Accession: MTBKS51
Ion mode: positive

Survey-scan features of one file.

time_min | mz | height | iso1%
16.84 | 412.380 | 5.3e1 | -
16.84 | 733.544 | 5.1e1 | -
16.84 | 382.330 | 4.9e1 | -
16.85 | 650.636 | 1.6e2 | -
16.85 | 629.535 | 1.2e2 | -
16.85 | 515.416 | 1.1e2 | -
16.85 | 411.362 | 8.0e1 | -
16.85 | 383.329 | 6.0e1 | -
16.85 | 730.685 | 6.0e1 | -
16.85 | 427.395 | 5.7e1 | -
16.85 | 541.133 | 5.5e1 | -
16.85 | 406.340 | 5.2e1 | -
16.86 | 598.526 | 1.6e2 | -
16.86 | 640.551 | 1.5e2 | -
16.86 | 495.450 | 1.4e2 | -
16.86 | 468.447 | 1.1e2 | -
16.86 | 470.457 | 8.1e1 | -
16.86 | 460.370 | 7.8e1 | -
16.86 | 407.335 | 7.1e1 | -
16.86 | 665.663 | 6.7e1 | -
16.86 | 644.473 | 6.4e1 | -
16.86 | 664.454 | 4.5e1 | -
16.86 | 103.959 | 4.5e1 | -
16.86 | 336.289 | 4.4e1 | -
16.87 | 698.599 | 1.5e2 | -
16.87 | 599.504 | 1.3e2 | -
16.87 | 423.353 | 1.0e2 | -
16.87 | 550.175 | 7.7e1 | 56
16.87 | 717.549 | 7.6e1 | -
16.87 | 582.475 | 6.8e1 | -
16.87 | 519.131 | 6.4e1 | -
16.87 | 679.672 | 5.5e1 | -
16.87 | 737.604 | 4.8e1 | -
16.87 | 349.289 | 4.6e1 | -
16.88 | 668.596 | 1.2e2 | -
16.88 | 728.592 | 1.1e2 | -
16.88 | 502.425 | 1.1e2 | -
16.88 | 702.667 | 8.2e1 | -
16.88 | 722.614 | 7.6e1 | -
16.88 | 694.700 | 6.2e1 | -
16.88 | 500.503 | 5.1e1 | -
16.89 | 596.487 | 1.3e2 | -
16.89 | 699.584 | 1.2e2 | -
16.89 | 436.383 | 1.2e2 | -
16.89 | 633.593 | 1.2e2 | -
16.89 | 617.567 | 1.1e2 | -
16.89 | 587.518 | 1.1e2 | -
16.89 | 439.390 | 1.1e2 | -
16.89 | 726.622 | 1.0e2 | -
16.89 | 541.440 | 9.0e1 | -
16.89 | 768.658 | 6.3e1 | -
16.89 | 704.514 | 6.0e1 | -
16.90 | 553.538 | 1.5e2 | -
16.90 | 498.392 | 1.4e2 | -
16.90 | 654.583 | 1.2e2 | -
16.90 | 712.619 | 1.2e2 | -
16.90 | 692.670 | 1.1e2 | -
16.90 | 413.278 | 8.0e1 | -
16.90 | 273.166 | 7.7e1 | -
16.90 | 513.513 | 6.8e1 | -
16.90 | 412.374 | 5.0e1 | -
16.90 | 509.469 | 1.5e2 | -
16.90 | 505.438 | 1.5e2 | -
16.90 | 629.546 | 1.2e2 | -
16.90 | 638.646 | 1.1e2 | 64
16.90 | 394.340 | 8.6e1 | -
16.90 | 601.446 | 7.6e1 | -
16.90 | 354.290 | 7.3e1 | -
16.90 | 419.335 | 6.7e1 | -
16.90 | 745.572 | 6.7e1 | -
16.90 | 533.357 | 6.4e1 | -
16.91 | 517.438 | 1.5e2 | -
16.91 | 758.210 | 1.4e2 | 75
16.91 | 605.569 | 1.4e2 | -
16.91 | 610.618 | 1.3e2 | -
16.91 | 612.183 | 7.5e1 | -
16.91 | 702.684 | 7.0e1 | -
16.92 | 619.571 | 1.7e2 | -
16.92 | 670.594 | 1.4e2 | -
16.92 | 495.457 | 1.4e2 | -
16.92 | 702.530 | 1.3e2 | -
16.92 | 555.440 | 1.0e2 | -
16.92 | 555.561 | 8.8e1 | -
16.92 | 581.456 | 5.8e1 | -
16.93 | 577.538 | 1.7e2 | -
16.93 | 598.522 | 1.4e2 | -
16.93 | 678.658 | 1.4e2 | -
16.93 | 609.495 | 7.2e1 | -
16.93 | 499.498 | 4.8e1 | -
16.94 | 547.487 | 1.6e2 | -
16.94 | 523.482 | 1.6e2 | -
16.94 | 569.579 | 1.1e2 | -
16.94 | 462.399 | 1.0e2 | -
16.94 | 718.693 | 7.8e1 | -
16.94 | 500.409 | 7.7e1 | -
16.95 | 662.633 | 1.7e2 | -
16.95 | 335.270 | 1.7e2 | -
16.95 | 609.598 | 1.1e2 | -
16.95 | 818.552 | 1.1e2 | -
16.95 | 746.557 | 9.6e1 | -
16.95 | 597.614 | 8.7e1 | -
16.95 | 759.398 | 8.5e1 | -
16.95 | 741.460 | 8.1e1 | -
16.95 | 724.641 | 7.0e1 | -
16.95 | 789.466 | 1.6e2 | -
16.95 | 396.332 | 1.6e2 | -
16.95 | 826.530 | 1.5e2 | -
16.95 | 729.484 | 1.4e2 | -
16.95 | 672.621 | 1.2e2 | -
16.95 | 734.422 | 1.1e2 | -
16.95 | 774.455 | 9.7e1 | -
16.95 | 597.486 | 9.5e1 | -
16.95 | 674.415 | 9.4e1 | -
16.95 | 837.548 | 9.4e1 | -
16.95 | 742.454 | 8.9e1 | -
16.95 | 714.430 | 7.5e1 | -
16.95 | 623.375 | 6.4e1 | -
16.95 | 1484.932 | 5.8e1 | -
16.96 | 732.442 | 1.7e2 | -
16.96 | 712.447 | 1.6e2 | -
16.96 | 692.411 | 1.5e2 | 41
16.96 | 782.482 | 1.3e2 | -
16.96 | 688.658 | 1.0e2 | -
16.96 | 651.533 | 9.1e1 | -
16.96 | 556.566 | 7.3e1 | -
16.96 | 582.475 | 7.3e1 | -
16.97 | 663.375 | 1.5e2 | -
16.97 | 631.576 | 1.2e2 | -
16.97 | 725.362 | 1.1e2 | -
16.97 | 467.420 | 1.0e2 | -
16.97 | 623.616 | 9.7e1 | -
16.97 | 421.352 | 6.5e1 | -
16.97 | 427.392 | 4.9e1 | -
16.98 | 952.570 | 1.1e2 | -
16.98 | 672.630 | 1.1e2 | -
16.98 | 584.599 | 6.9e1 | -
16.98 | 456.447 | 6.0e1 | -
16.99 | 650.538 | 1.3e2 | -
16.99 | 952.583 | 1.1e2 | -
16.99 | 706.691 | 8.9e1 | -
16.99 | 422.365 | 8.8e1 | -
16.99 | 611.181 | 5.7e1 | -
16.99 | 761.206 | 5.3e1 | -
17.00 | 503.422 | 1.3e2 | -
17.00 | 465.407 | 1.3e2 | -
17.00 | 702.518 | 1.1e2 | -
17.00 | 459.356 | 9.7e1 | -
17.00 | 697.612 | 7.9e1 | -
17.00 | 411.362 | 7.0e1 | -
17.01 | 444.349 | 5.0e1 | -
17.01 | 368.320 | 4.6e1 | -
17.01 | 654.592 | 1.4e2 | -
17.01 | 445.326 | 1.4e2 | -
17.01 | 545.469 | 1.3e2 | -
17.01 | 392.304 | 9.6e1 | -
17.01 | 384.350 | 9.5e1 | -
17.01 | 226.181 | 8.5e1 | -
17.01 | 419.330 | 7.4e1 | -
17.01 | 352.316 | 7.4e1 | -
17.01 | 193.159 | 6.2e1 | -
17.01 | 175.151 | 4.7e1 | -
17.02 | 559.474 | 1.6e2 | -
17.02 | 441.371 | 1.5e2 | -
17.02 | 406.329 | 9.3e1 | -
17.02 | 471.364 | 8.3e1 | -
17.02 | 673.629 | 8.1e1 | -
17.02 | 754.664 | 6.2e1 | -
17.03 | 626.563 | 1.7e2 | -
17.03 | 312.328 | 1.7e2 | -
17.03 | 479.419 | 1.6e2 | -
17.03 | 595.585 | 1.5e2 | -
17.03 | 481.445 | 1.2e2 | -
17.03 | 661.624 | 1.2e2 | -
17.03 | 533.363 | 9.5e1 | -
17.03 | 679.664 | 9.1e1 | -
17.03 | 975.521 | 8.0e1 | -
17.03 | 460.375 | 7.5e1 | -
17.03 | 525.410 | 7.0e1 | -
17.03 | 910.482 | 6.1e1 | -
17.04 | 498.494 | 1.5e2 | 36
17.04 | 647.600 | 1.3e2 | -
17.04 | 633.602 | 1.3e2 | -
17.04 | 712.616 | 1.3e2 | 63
17.04 | 968.610 | 1.3e2 | -
17.04 | 568.457 | 1.2e2 | -
17.04 | 629.567 | 1.0e2 | -
17.04 | 514.418 | 9.4e1 | -
17.04 | 713.611 | 8.4e1 | -
17.04 | 957.594 | 8.3e1 | -
17.04 | 542.557 | 7.2e1 | -
17.04 | 741.630 | 7.0e1 | -
17.04 | 1024.628 | 6.6e1 | -
17.04 | 377.307 | 5.9e1 | -
17.05 | 544.475 | 1.6e2 | -
17.05 | 658.501 | 1.6e2 | -
17.05 | 491.417 | 1.4e2 | -
17.05 | 671.577 | 1.3e2 | -
17.05 | 746.560 | 1.1e2 | -
17.05 | 569.574 | 1.1e2 | -
17.05 | 597.498 | 9.9e1 | -
